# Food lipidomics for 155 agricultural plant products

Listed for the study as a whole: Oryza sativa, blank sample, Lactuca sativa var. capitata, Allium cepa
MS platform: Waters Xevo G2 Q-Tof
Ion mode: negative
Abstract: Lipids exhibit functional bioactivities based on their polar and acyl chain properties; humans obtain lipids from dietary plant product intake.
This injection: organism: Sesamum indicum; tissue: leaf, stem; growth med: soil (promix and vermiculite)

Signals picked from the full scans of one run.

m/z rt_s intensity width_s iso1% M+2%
134.036 861 1.7e2 2 - -
322.718 861 4.2e2 2 - -
178.977 861 1.8e2 2 - -
160.842 861 3.6e2 2 - -
162.839 861 1.6e2 4 - -
111.007 862 2.4e2 2 - -
221.844 862 5.1e2 9 - -
257.820 862 3.4e2 3 - -
187.862 862 2.5e2 1 - -
144.877 863 3.2e2 3 - -
180.920 863 2.0e2 1 - -
100.938 863 1.9e2 5 - -
210.949 863 2.8e2 6 - -
107.024 863 1.4e2 3 - -
136.052 863 1.4e2 2 - -
322.715 864 4.8e2 2 - -
324.718 864 3.9e2 2 - -
320.719 864 3.4e2 1 - -
123.054 864 3.2e2 1 - -
132.871 864 1.8e2 4 - -
134.039 864 1.6e2 1 - -
145.928 864 1.2e2 2 - -
261.895 864 3.0e2 1 - -
160.054 865 1.9e2 2 - -
259.815 865 1.6e2 2 - -
182.833 865 1.5e2 3 - -
100.935 866 3.6e2 2 - -
195.813 866 2.3e2 4 - -
322.711 866 2.3e2 3 - -
178.979 866 1.7e2 3 - -
162.838 867 3.0e2 1 - -
318.710 867 2.1e2 2 - -
257.820 867 2.6e2 1 - -
180.843 868 4.9e2 4 - -
144.878 869 1.6e2 2 - -
137.012 869 5.7e2 1 - -
189.860 869 1.9e2 1 - -
